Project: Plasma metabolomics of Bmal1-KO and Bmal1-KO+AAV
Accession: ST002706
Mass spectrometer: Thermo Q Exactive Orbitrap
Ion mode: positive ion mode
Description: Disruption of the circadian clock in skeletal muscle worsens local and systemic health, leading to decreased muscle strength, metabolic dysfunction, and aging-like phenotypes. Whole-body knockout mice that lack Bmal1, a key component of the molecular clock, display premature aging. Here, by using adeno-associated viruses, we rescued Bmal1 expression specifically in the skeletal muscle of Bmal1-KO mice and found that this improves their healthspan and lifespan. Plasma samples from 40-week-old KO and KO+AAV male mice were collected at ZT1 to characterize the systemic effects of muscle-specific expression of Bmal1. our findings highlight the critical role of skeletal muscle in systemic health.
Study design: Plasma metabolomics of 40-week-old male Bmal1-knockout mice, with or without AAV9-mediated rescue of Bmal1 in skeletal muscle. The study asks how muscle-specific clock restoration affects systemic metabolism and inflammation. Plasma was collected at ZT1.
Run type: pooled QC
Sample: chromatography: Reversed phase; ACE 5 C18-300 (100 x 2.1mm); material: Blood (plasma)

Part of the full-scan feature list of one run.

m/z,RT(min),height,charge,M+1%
259.055,0.71,1.0e5,-,-
269.021,0.71,9.5e4,-,-
311.068,0.71,7.3e4,-,-
293.112,0.71,7.2e4,-,-
257.072,0.71,7.2e4,-,-
123.094,0.71,6.4e4,-,-
327.042,0.71,6.3e4,-,-
275.029,0.71,6.0e4,-,-
309.085,0.71,5.3e4,-,-
246.038,0.71,4.2e4,-,-
141.063,0.71,3.7e4,-,-
239.148,0.71,1.5e5,-,-
291.162,0.71,1.4e5,-,-
263.012,0.71,1.3e5,-,-
208.056,0.71,1.1e5,-,-
192.082,0.71,1.1e5,-,-
251.064,0.71,1.1e5,-,-
186.134,0.71,9.6e4,-,-
104.030,0.71,7.4e4,-,-
238.147,0.71,4.9e4,-,-
228.081,0.71,4.9e4,-,-
224.030,0.71,4.8e4,-,-
249.033,0.71,4.6e4,-,-
120.003,0.71,4.2e4,-,-
343.175,0.71,3.5e4,-,-
162.998,0.72,1.6e5,-,-
245.056,0.72,1.3e5,-,-
118.066,0.72,1.3e5,-,-
307.135,0.72,1.3e5,-,-
255.122,0.72,1.1e5,-,-
140.981,0.72,5.0e4,-,-
323.109,0.72,4.0e4,-,-
135.945,0.72,2.9e5,-,-
112.058,0.72,2.3e5,-,-
150.014,0.72,1.4e5,-,-
107.951,0.72,1.3e5,-,-
219.083,0.72,1.2e5,-,-
153.956,0.72,1.1e5,-,-
163.965,0.72,8.7e4,-,-
157.073,0.72,8.2e4,-,-
304.214,0.72,6.2e4,-,-
202.108,0.72,5.7e4,-,-
180.126,0.72,5.6e4,-,-
82.048,0.72,5.1e4,-,-
121.028,0.72,4.8e4,-,-
235.205,0.72,4.3e4,-,-
181.950,0.72,3.8e4,-,-
122.027,0.72,3.8e4,-,-
293.037,0.72,3.1e4,-,-
171.992,0.73,2.3e5,-,-
162.967,0.73,2.1e5,-,-
186.980,0.73,1.4e5,-,-
152.997,0.73,1.3e5,-,-
114.971,0.73,1.2e5,-,-
78.997,0.73,9.9e4,-,-
117.935,0.73,9.6e4,-,-
146.961,0.73,8.2e4,-,-
199.987,0.73,8.1e4,-,-
213.074,0.73,7.7e4,-,-
163.117,0.73,7.1e4,-,-
138.986,0.73,7.0e4,-,-
320.188,0.73,6.3e4,-,-
146.981,0.73,5.6e4,-,-
204.967,0.73,5.5e4,-,-
298.205,0.73,5.4e4,-,-
140.962,0.73,5.3e4,-,-
120.011,0.73,4.9e4,-,-
179.089,0.73,4.8e4,-,-
146.029,0.73,4.7e4,-,-
89.940,0.73,3.6e4,-,-
126.972,0.73,3.3e4,-,-
97.969,0.73,3.1e4,-,-
176.115,0.73,2.8e5,-,-
102.013,0.73,1.9e5,-,-
134.987,0.73,1.9e5,-,-
139.963,0.73,1.4e5,-,-
70.065,0.73,8.1e4,-,-
195.025,0.73,4.2e4,-,-
98.471,0.73,4.2e4,-,-
125.023,0.73,3.4e4,-,-
100.932,0.73,2.9e4,-,-
144.956,0.73,2.8e5,-,-
208.943,0.73,2.2e5,-,-
122.019,0.73,2.2e5,-,-
185.983,0.73,2.0e5,-,-
156.966,0.73,1.8e5,-,-
127.989,0.73,1.4e5,-,-
151.983,0.73,1.3e5,-,-
118.984,0.73,1.3e5,-,-
254.948,0.73,1.2e5,-,-
151.035,0.73,1.2e5,-,-
172.977,0.73,1.2e5,-,-
163.940,0.73,9.8e4,-,-
143.039,0.73,9.5e4,-,-
217.959,0.73,8.7e4,-,-
118.942,0.73,5.3e4,-,-
107.476,0.73,4.6e4,-,-
126.998,0.73,4.4e4,-,-
86.993,0.73,4.3e4,-,-
96.961,0.73,3.8e4,-,-
